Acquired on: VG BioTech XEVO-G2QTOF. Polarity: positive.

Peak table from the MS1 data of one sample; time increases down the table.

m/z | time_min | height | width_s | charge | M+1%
337.129 | 4.39 | 7.8e2 | 3 | - | -
251.135 | 4.39 | 5.3e2 | 1 | - | -
621.209 | 4.39 | 4.7e2 | 1 | - | -
652.246 | 4.39 | 6.2e2 | 1 | - | -
579.381 | 4.39 | 5.3e2 | 1 | - | -
705.238 | 4.39 | 7.7e2 | 2 | - | -
314.140 | 4.39 | 5.2e2 | 4 | - | -
591.215 | 4.39 | 4.6e2 | 0 | - | -
788.197 | 4.39 | 7.9e2 | 2 | - | -
192.145 | 4.40 | 8.7e2 | 0 | - | -
484.201 | 4.40 | 4.9e2 | 1 | - | -
573.205 | 4.40 | 5.4e2 | 1 | - | -
560.269 | 4.40 | 7.1e2 | 3 | 1 | 49
852.276 | 4.40 | 5.0e2 | 3 | 1 | 54
511.189 | 4.40 | 4.9e2 | 1 | - | -
666.219 | 4.41 | 8.0e2 | 1 | - | -
706.235 | 4.41 | 7.0e2 | 2 | 1 | 60
777.263 | 4.41 | 5.8e2 | 2 | - | -
578.287 | 4.41 | 9.6e2 | 1 | - | -
578.280 | 4.41 | 1.2e3 | 1 | - | -
375.234 | 4.41 | 6.0e2 | 1 | - | -
662.230 | 4.42 | 1.3e3 | 3 | - | -
317.067 | 4.42 | 1.5e3 | 1 | - | -
606.269 | 4.42 | 1.1e3 | 1 | - | -
479.119 | 4.42 | 8.5e2 | 1 | - | -
576.271 | 4.42 | 7.0e2 | 2 | - | -
664.218 | 4.42 | 5.5e2 | 1 | - | -
652.245 | 4.42 | 5.7e2 | 2 | - | -
652.225 | 4.42 | 9.2e2 | 1 | - | -
578.277 | 4.42 | 8.2e2 | 1 | - | -
596.166 | 4.42 | 5.3e2 | 2 | - | -
663.242 | 4.42 | 6.6e2 | 2 | - | -
1355.465 | 4.42 | 6.0e2 | 1 | - | -
605.270 | 4.43 | 6.3e2 | 1 | - | -
479.113 | 4.43 | 8.4e2 | 1 | - | -
636.243 | 4.43 | 8.9e2 | 2 | - | -
1354.471 | 4.43 | 6.5e2 | 1 | - | -
1295.411 | 4.43 | 5.1e2 | 1 | 1 | 74
1019.394 | 4.43 | 1.3e3 | 1 | - | -
1354.455 | 4.43 | 1.1e3 | 2 | - | -
527.195 | 4.43 | 6.0e2 | 1 | - | -
620.263 | 4.43 | 5.9e2 | 2 | - | -
317.064 | 4.44 | 1.4e3 | 2 | - | -
595.168 | 4.44 | 1.4e3 | 1 | - | -
690.226 | 4.44 | 6.1e2 | 2 | 1 | 30
151.112 | 4.44 | 6.7e2 | 3 | - | -
666.225 | 4.44 | 5.9e2 | 1 | - | -
450.110 | 4.44 | 5.6e2 | 2 | - | -
1020.396 | 4.44 | 7.9e2 | 1 | - | -
210.157 | 4.44 | 1.0e3 | 4 | - | -
646.253 | 4.44 | 4.7e2 | 3 | 1 | 42
1355.477 | 4.44 | 4.5e2 | 3 | 1 | 76
416.265 | 4.45 | 1.0e3 | 2 | - | -
595.158 | 4.45 | 6.7e2 | 1 | - | -
163.039 | 4.45 | 5.2e2 | 4 | - | -
527.200 | 4.45 | 5.9e2 | 1 | - | -
679.242 | 4.45 | 7.4e2 | 1 | - | -
834.261 | 4.45 | 6.1e2 | 1 | - | -
265.179 | 4.46 | 8.0e2 | 2 | - | -
583.218 | 4.46 | 1.1e3 | 2 | 1 | 30
609.172 | 4.46 | 5.3e2 | 3 | - | -
852.286 | 4.46 | 5.0e2 | 2 | - | -
565.212 | 4.46 | 8.5e2 | 3 | 1 | 41
565.204 | 4.47 | 8.1e2 | 2 | 1 | 43
535.108 | 4.47 | 1.2e3 | 2 | 1 | 29
522.757 | 4.47 | 4.7e2 | 2 | - | -
588.263 | 4.47 | 8.1e2 | 3 | - | -
251.137 | 4.48 | 8.9e2 | 5 | - | -
583.223 | 4.48 | 1.0e3 | 2 | - | -
620.251 | 4.48 | 6.5e2 | 6 | - | -
294.633 | 4.48 | 5.4e2 | 1 | - | -
707.224 | 4.48 | 4.8e2 | 1 | - | -
632.195 | 4.49 | 7.3e2 | 1 | - | -
677.241 | 4.49 | 1.6e3 | 1 | - | -
835.275 | 4.49 | 1.3e3 | 3 | - | -
606.273 | 4.49 | 9.5e2 | 4 | 1 | 37
207.065 | 4.49 | 5.0e2 | 3 | - | -
677.247 | 4.50 | 1.6e3 | 1 | - | -
706.219 | 4.50 | 1.2e3 | 3 | - | -
660.264 | 4.50 | 5.3e2 | 1 | - | -
706.208 | 4.50 | 9.3e2 | 2 | - | -
835.297 | 4.50 | 8.6e2 | 1 | - | -
110.019 | 4.50 | 5.9e2 | 1 | - | -
665.209 | 4.50 | 4.9e2 | 2 | - | -
836.282 | 4.50 | 7.4e2 | 2 | - | -
626.165 | 4.50 | 5.7e2 | 1 | - | -
664.203 | 4.50 | 1.0e3 | 3 | - | -
545.200 | 4.50 | 9.2e2 | 1 | - | -
664.215 | 4.51 | 8.7e2 | 1 | - | -
835.287 | 4.51 | 1.1e3 | 1 | 1 | 40
411.172 | 4.51 | 6.3e2 | 2 | - | -
509.171 | 4.51 | 6.5e2 | 1 | - | -
411.157 | 4.51 | 6.1e2 | 1 | - | -
107.085 | 4.52 | 5.5e2 | 3 | - | -
1337.406 | 4.52 | 5.1e2 | 1 | - | -
393.183 | 4.52 | 5.7e2 | 1 | - | -
1048.438 | 4.52 | 8.4e2 | 2 | - | -
576.296 | 4.52 | 5.9e2 | 1 | 1 | 30
578.269 | 4.52 | 5.3e2 | 1 | 1 | 41
964.493 | 4.52 | 5.0e2 | 1 | - | -
163.148 | 4.52 | 9.6e2 | 3 | - | -
193.156 | 4.52 | 5.4e2 | 1 | - | -
509.188 | 4.52 | 1.3e3 | 2 | - | -
742.419 | 4.52 | 7.9e2 | 1 | - | -
393.189 | 4.53 | 9.8e2 | 2 | - | -
643.179 | 4.53 | 7.0e2 | 2 | - | -
692.217 | 4.53 | 6.7e2 | 1 | - | -
417.267 | 4.53 | 1.2e3 | 3 | 1 | 16
779.247 | 4.53 | 9.3e2 | 1 | - | -
1060.432 | 4.53 | 8.8e2 | 1 | - | -
450.112 | 4.53 | 5.8e2 | 1 | - | -
509.181 | 4.53 | 1.5e3 | 3 | - | -
135.080 | 4.53 | 1.2e3 | 3 | 1 | 11
679.249 | 4.53 | 1.1e3 | 2 | - | -
964.514 | 4.53 | 8.2e2 | 2 | - | -
1338.448 | 4.53 | 6.8e2 | 1 | - | -
424.118 | 4.53 | 5.9e2 | 3 | - | -
652.222 | 4.53 | 5.1e2 | 1 | - | -
578.288 | 4.53 | 4.6e2 | 2 | - | -
527.193 | 4.53 | 1.5e3 | 3 | 1 | 30
211.170 | 4.53 | 1.2e3 | 2 | - | -
138.099 | 4.53 | 1.0e3 | 3 | - | -
834.264 | 4.53 | 1.1e3 | 1 | - | -
643.164 | 4.53 | 6.9e2 | 3 | - | -
596.318 | 4.53 | 6.3e2 | 2 | - | -
147.117 | 4.53 | 5.9e2 | 3 | - | -
164.038 | 4.53 | 5.8e2 | 3 | - | -
1061.434 | 4.53 | 5.7e2 | 0 | - | -
121.101 | 4.53 | 5.0e2 | 3 | - | -
219.175 | 4.53 | 5.0e2 | 1 | - | -
780.260 | 4.53 | 4.8e2 | 1 | - | -
576.280 | 4.54 | 6.2e2 | 1 | - | -
510.184 | 4.54 | 4.8e2 | 2 | - | -
1060.410 | 4.54 | 8.6e2 | 2 | 1 | 86
1060.445 | 4.54 | 6.2e2 | 2 | - | -
588.259 | 4.54 | 4.6e2 | 2 | - | -
1337.420 | 4.54 | 1.2e3 | 2 | 1 | 71
1291.368 | 4.54 | 4.9e2 | 1 | - | -
1290.395 | 4.54 | 5.1e2 | 1 | - | -
742.417 | 4.54 | 4.5e2 | 1 | - | -
1290.377 | 4.54 | 6.7e2 | 2 | 1 | 69
674.219 | 4.54 | 5.2e2 | 1 | - | -
225.593 | 4.54 | 4.6e2 | 0 | - | -
664.211 | 4.55 | 8.8e2 | 1 | - | -
677.246 | 4.55 | 7.3e2 | 6 | - | -
646.266 | 4.55 | 7.2e2 | 1 | - | -
604.259 | 4.55 | 4.7e2 | 1 | - | -
673.217 | 4.55 | 1.2e3 | 3 | - | -
491.173 | 4.55 | 6.4e2 | 3 | - | -
1337.464 | 4.55 | 5.4e2 | 1 | - | -
1339.444 | 4.55 | 5.0e2 | 1 | 1 | 44
251.139 | 4.55 | 6.2e2 | 3 | - | -
629.151 | 4.55 | 1.3e3 | 3 | - | -
779.258 | 4.55 | 1.5e3 | 3 | - | -
660.235 | 4.55 | 6.7e2 | 1 | - | -
510.192 | 4.55 | 4.6e2 | 4 | - | -
677.235 | 4.56 | 6.7e2 | 1 | - | -
1034.411 | 4.56 | 5.6e2 | 2 | - | -
679.265 | 4.56 | 4.6e2 | 1 | - | -
606.269 | 4.56 | 1.3e3 | 1 | - | -
646.280 | 4.56 | 5.6e2 | 2 | - | -
691.218 | 4.56 | 8.3e2 | 1 | 1 | 66
1295.412 | 4.56 | 4.9e2 | 1 | - | -
560.271 | 4.56 | 4.9e2 | 4 | - | -
211.169 | 4.56 | 8.5e2 | 1 | - | -
664.221 | 4.56 | 6.8e2 | 1 | - | -
606.254 | 4.57 | 8.7e2 | 1 | - | -
207.065 | 4.57 | 4.5e2 | 4 | - | -
594.320 | 4.57 | 8.2e2 | 1 | - | -
664.196 | 4.57 | 7.3e2 | 1 | 1 | 56
652.224 | 4.57 | 1.1e3 | 1 | - | -
1020.405 | 4.57 | 5.7e2 | 1 | - | -
679.241 | 4.58 | 1.2e3 | 4 | 1 | 41
606.259 | 4.58 | 8.3e2 | 3 | - | -
546.206 | 4.58 | 5.4e2 | 2 | - | -
817.221 | 4.58 | 5.7e2 | 4 | - | -
637.240 | 4.58 | 5.5e2 | 1 | - | -
812.283 | 4.58 | 5.3e2 | 2 | - | -
679.230 | 4.58 | 5.2e2 | 1 | - | -
251.136 | 4.59 | 6.4e2 | 2 | - | -
679.263 | 4.59 | 5.6e2 | 1 | - | -
812.269 | 4.59 | 5.0e2 | 1 | - | -
509.180 | 4.59 | 7.2e2 | 2 | - | -
662.247 | 4.59 | 5.0e2 | 1 | 1 | 36
265.180 | 4.60 | 8.1e2 | 3 | - | -
706.235 | 4.60 | 8.0e2 | 3 | - | -
433.113 | 4.60 | 8.6e2 | 3 | 1 | 25
706.220 | 4.60 | 4.7e2 | 1 | - | -
835.283 | 4.60 | 8.9e2 | 2 | 1 | 58
812.278 | 4.60 | 5.5e2 | 1 | 1 | 41
665.385 | 4.60 | 9.1e2 | 2 | 1 | 33
251.141 | 4.60 | 6.2e2 | 2 | - | -
665.214 | 4.60 | 5.0e2 | 1 | - | -
646.268 | 4.61 | 1.0e3 | 2 | - | -
643.248 | 4.61 | 7.2e2 | 3 | 1 | 42
608.289 | 4.61 | 6.6e2 | 2 | - | -
679.249 | 4.61 | 9.2e2 | 2 | - | -
565.208 | 4.61 | 5.0e2 | 1 | - | -
465.120 | 4.62 | 6.4e2 | 1 | - | -
509.191 | 4.62 | 4.8e2 | 2 | - | -
620.239 | 4.62 | 4.8e2 | 1 | - | -
563.189 | 4.62 | 4.5e2 | 1 | - | -
678.260 | 4.62 | 8.7e2 | 1 | - | -
779.262 | 4.62 | 6.8e2 | 1 | - | -
706.228 | 4.62 | 4.7e2 | 1 | - | -
834.263 | 4.62 | 9.4e2 | 1 | - | -
665.209 | 4.62 | 5.1e2 | 1 | - | -
433.104 | 4.63 | 5.9e2 | 1 | - | -
509.172 | 4.63 | 5.5e2 | 1 | - | -
608.284 | 4.63 | 5.1e2 | 1 | - | -
705.230 | 4.63 | 1.1e3 | 1 | - | -
163.039 | 4.63 | 6.2e2 | 4 | - | -
251.136 | 4.63 | 5.2e2 | 2 | - | -
588.267 | 4.63 | 1.3e3 | 2 | 1 | 32
119.085 | 4.63 | 1.3e3 | 2 | 1 | 15
465.189 | 4.63 | 9.0e2 | 3 | - | -
679.240 | 4.63 | 7.0e2 | 1 | - | -
233.192 | 4.63 | 5.9e2 | 1 | - | -
636.232 | 4.63 | 5.5e2 | 1 | - | -
660.249 | 4.63 | 5.2e2 | 1 | - | -
836.285 | 4.63 | 5.1e2 | 1 | - | -
542.253 | 4.63 | 4.5e2 | 2 | - | -
620.253 | 4.64 | 8.0e2 | 3 | - | -
565.117 | 4.64 | 5.4e2 | 2 | - | -
314.141 | 4.64 | 4.6e2 | 3 | - | -
665.385 | 4.64 | 9.3e2 | 2 | - | -
779.272 | 4.64 | 6.9e2 | 1 | - | -
423.107 | 4.64 | 8.1e2 | 2 | - | -
588.260 | 4.64 | 1.1e3 | 2 | - | -
694.233 | 4.64 | 4.9e2 | 1 | - | -
629.151 | 4.64 | 1.0e3 | 2 | - | -
185.155 | 4.64 | 7.5e2 | 2 | - | -
636.251 | 4.64 | 5.6e2 | 2 | - | -
665.372 | 4.64 | 5.5e2 | 1 | - | -
167.142 | 4.65 | 4.6e2 | 2 | - | -
662.252 | 4.65 | 8.3e2 | 1 | - | -
233.190 | 4.65 | 5.1e2 | 3 | - | -
662.235 | 4.65 | 4.9e2 | 2 | - | -
629.136 | 4.65 | 4.8e2 | 1 | - | -
491.164 | 4.65 | 4.8e2 | 1 | - | -
1016.354 | 4.65 | 1.0e3 | 1 | - | -
158.961 | 4.66 | 1.1e3 | 3 | - | -
1263.431 | 4.66 | 6.9e2 | 1 | - | -
510.183 | 4.66 | 5.1e2 | 3 | - | -
636.233 | 4.66 | 5.4e2 | 2 | - | -
1279.447 | 4.66 | 4.7e2 | 1 | - | -
511.191 | 4.66 | 4.6e2 | 1 | - | -
1017.357 | 4.66 | 5.6e2 | 2 | - | -
663.262 | 4.66 | 5.0e2 | 1 | - | -
491.173 | 4.66 | 5.2e2 | 2 | - | -
606.261 | 4.66 | 9.5e2 | 2 | - | -
663.230 | 4.66 | 5.9e2 | 1 | - | -
665.391 | 4.67 | 7.0e2 | 1 | - | -
591.283 | 4.67 | 4.7e2 | 3 | - | -
111.020 | 4.67 | 5.4e2 | 2 | - | -
451.115 | 4.67 | 5.0e2 | 1 | - | -
779.259 | 4.67 | 8.8e2 | 3 | - | -
778.270 | 4.67 | 6.9e2 | 1 | - | -
590.279 | 4.68 | 1.1e3 | 4 | - | -
1274.408 | 4.68 | 5.4e2 | 2 | - | -
663.253 | 4.68 | 1.6e3 | 5 | 1 | 35
1274.382 | 4.68 | 8.4e2 | 2 | - | -
1275.403 | 4.68 | 4.7e2 | 2 | 1 | 37
606.271 | 4.71 | 1.3e3 | 4 | 1 | 42
417.157 | 4.71 | 4.8e2 | 2 | - | -
540.343 | 4.71 | 4.8e2 | 3 | - | -
1205.377 | 4.71 | 1.5e3 | 3 | 1 | 50
644.233 | 4.71 | 7.0e2 | 2 | - | -
377.289 | 4.71 | 6.9e2 | 4 | - | -
563.205 | 4.71 | 5.9e2 | 2 | - | -
779.274 | 4.71 | 5.7e2 | 2 | - | -
674.227 | 4.71 | 1.0e3 | 3 | 1 | 49
616.167 | 4.71 | 1.1e3 | 3 | 1 | 49
636.247 | 4.71 | 7.3e2 | 3 | - | -
175.148 | 4.71 | 6.7e2 | 4 | - | -
1285.325 | 4.71 | 6.2e2 | 1 | - | -
664.236 | 4.71 | 8.0e2 | 2 | - | -
529.211 | 4.71 | 6.5e2 | 2 | - | -
539.342 | 4.71 | 1.3e3 | 2 | - | -
528.196 | 4.71 | 1.2e3 | 3 | - | -
630.276 | 4.71 | 9.9e2 | 4 | - | -
642.243 | 4.71 | 5.8e2 | 1 | - | -
779.269 | 4.71 | 5.2e2 | 2 | - | -
765.295 | 4.71 | 5.2e2 | 3 | - | -
693.245 | 4.71 | 4.6e2 | 1 | - | -
651.228 | 4.72 | 1.4e3 | 1 | - | -
665.213 | 4.72 | 7.3e2 | 5 | - | -
1206.359 | 4.72 | 5.9e2 | 3 | - | -
604.250 | 4.72 | 5.2e2 | 1 | - | -
219.174 | 4.72 | 4.9e2 | 1 | - | -
563.215 | 4.72 | 7.0e2 | 1 | - | -
604.267 | 4.72 | 5.0e2 | 1 | - | -
427.235 | 4.72 | 4.7e2 | 1 | - | -
648.288 | 4.72 | 1.2e3 | 3 | 1 | 48
661.249 | 4.72 | 1.2e3 | 4 | - | -
207.068 | 4.72 | 5.3e2 | 1 | - | -
634.242 | 4.72 | 4.6e2 | 1 | - | -
513.218 | 4.72 | 4.5e2 | 1 | - | -
163.037 | 4.72 | 4.5e2 | 3 | - | -
511.197 | 4.73 | 5.2e2 | 1 | - | -
651.248 | 4.73 | 5.1e2 | 1 | - | -
631.215 | 4.73 | 1.1e3 | 1 | - | -
563.200 | 4.73 | 4.9e2 | 1 | - | -
133.102 | 4.73 | 7.6e2 | 2 | - | -
247.169 | 4.73 | 6.0e2 | 2 | - | -
539.336 | 4.73 | 6.0e2 | 1 | - | -
163.039 | 4.73 | 5.9e2 | 6 | - | -
546.202 | 4.73 | 5.9e2 | 1 | - | -
690.223 | 4.73 | 5.1e2 | 1 | - | -
621.258 | 4.73 | 1.2e3 | 3 | - | -
678.248 | 4.73 | 6.2e2 | 1 | - | -
636.259 | 4.73 | 5.9e2 | 1 | - | -
499.219 | 4.73 | 4.7e2 | 1 | - | -
458.210 | 4.74 | 1.1e3 | 2 | - | -
609.164 | 4.74 | 9.8e2 | 2 | - | -
627.176 | 4.74 | 8.4e2 | 2 | - | -
692.237 | 4.74 | 8.2e2 | 3 | - | -
674.221 | 4.74 | 5.5e2 | 1 | - | -
421.193 | 4.74 | 4.7e2 | 1 | - | -
509.181 | 4.74 | 1.6e3 | 3 | - | -
427.236 | 4.74 | 6.6e2 | 2 | - | -
439.198 | 4.74 | 1.2e3 | 1 | 1 | 31
566.213 | 4.74 | 6.9e2 | 2 | - | -
499.237 | 4.74 | 6.6e2 | 2 | - | -
265.181 | 4.74 | 4.6e2 | 3 | - | -
175.146 | 4.75 | 5.4e2 | 1 | - | -
903.273 | 4.75 | 4.5e2 | 1 | - | -
621.248 | 4.75 | 8.9e2 | 1 | - | -
678.237 | 4.75 | 7.5e2 | 1 | - | -
201.164 | 4.75 | 5.6e2 | 2 | - | -
133.100 | 4.75 | 8.3e2 | 2 | - | -
499.229 | 4.75 | 6.9e2 | 2 | 1 | 25
421.183 | 4.75 | 6.4e2 | 1 | - | -
603.240 | 4.75 | 6.3e2 | 3 | - | -
805.316 | 4.75 | 6.6e2 | 2 | 1 | 56
217.158 | 4.75 | 4.9e2 | 2 | - | -
788.310 | 4.75 | 9.8e2 | 2 | - | -
439.195 | 4.75 | 1.3e3 | 1 | - | -
219.174 | 4.75 | 5.7e2 | 2 | - | -
661.247 | 4.76 | 5.5e2 | 1 | - | -
738.344 | 4.76 | 5.1e2 | 1 | - | -
1290.374 | 4.76 | 4.8e2 | 1 | - | -
636.237 | 4.76 | 6.9e2 | 1 | - | -
738.356 | 4.76 | 6.5e2 | 1 | - | -
678.240 | 4.76 | 6.0e2 | 4 | - | -
661.262 | 4.77 | 5.9e2 | 1 | - | -
509.194 | 4.77 | 5.5e2 | 1 | - | -
678.260 | 4.77 | 4.8e2 | 2 | - | -
1105.428 | 4.77 | 8.8e2 | 1 | - | -
818.283 | 4.77 | 8.7e2 | 3 | 1 | 46
749.291 | 4.77 | 4.7e2 | 0 | - | -
604.257 | 4.77 | 5.5e2 | 2 | - | -
664.202 | 4.77 | 7.3e2 | 2 | - | -
1074.442 | 4.77 | 6.3e2 | 2 | - | -
777.271 | 4.77 | 6.0e2 | 1 | - | -
606.269 | 4.78 | 5.1e2 | 1 | - | -
635.247 | 4.78 | 8.8e2 | 1 | - | -
649.153 | 4.78 | 1.1e3 | 2 | - | -
527.198 | 4.78 | 9.1e2 | 1 | 1 | 20
1298.397 | 4.78 | 7.6e2 | 1 | - | -
749.298 | 4.78 | 6.1e2 | 1 | 1 | 64
251.139 | 4.78 | 5.1e2 | 3 | - | -
635.226 | 4.78 | 6.9e2 | 1 | - | -
1293.395 | 4.79 | 8.0e2 | 1 | 1 | 68
1293.895 | 4.79 | 5.1e2 | 2 | 2 | 108
777.264 | 4.79 | 1.1e3 | 1 | - | -
1290.389 | 4.79 | 6.8e2 | 2 | - | -
787.314 | 4.79 | 5.4e2 | 2 | - | -
643.179 | 4.79 | 4.9e2 | 1 | - | -
527.190 | 4.79 | 1.0e3 | 2 | 1 | 35
570.259 | 4.79 | 4.6e2 | 2 | - | -
565.215 | 4.79 | 1.5e3 | 0 | - | -
749.285 | 4.80 | 5.3e2 | 1 | - | -
1174.476 | 4.80 | 4.5e2 | 1 | 1 | 43
433.115 | 4.80 | 9.5e2 | 3 | - | -
1162.472 | 4.80 | 6.0e2 | 2 | - | -
1339.405 | 4.80 | 5.0e2 | 1 | - | -
606.278 | 4.80 | 4.8e2 | 1 | - | -
692.244 | 4.80 | 4.6e2 | 1 | - | -
1230.428 | 4.80 | 9.4e2 | 0 | - | -
643.254 | 4.80 | 5.9e2 | 3 | - | -
749.296 | 4.80 | 5.7e2 | 1 | - | -
779.273 | 4.81 | 1.3e3 | 3 | - | -
630.210 | 4.81 | 6.2e2 | 2 | - | -
1186.550 | 4.81 | 5.0e2 | 2 | 1 | 75
449.232 | 4.81 | 4.8e2 | 4 | - | -
777.253 | 4.81 | 1.5e3 | 2 | - | -
576.268 | 4.81 | 5.7e2 | 1 | - | -
1230.445 | 4.81 | 8.5e2 | 1 | - | -
604.263 | 4.81 | 6.7e2 | 3 | - | -
1296.407 | 4.81 | 1.3e3 | 0 | - | -
664.217 | 4.81 | 1.0e3 | 1 | - | -
693.248 | 4.81 | 5.3e2 | 1 | - | -
566.219 | 4.82 | 1.1e3 | 1 | - | -
673.213 | 4.82 | 7.6e2 | 1 | 1 | 31
527.199 | 4.82 | 7.1e2 | 1 | - | -
763.261 | 4.82 | 8.5e2 | 2 | 1 | 20
1231.440 | 4.82 | 7.4e2 | 1 | 1 | 54
567.210 | 4.82 | 5.8e2 | 1 | - | -
618.242 | 4.82 | 4.5e2 | 1 | - | -
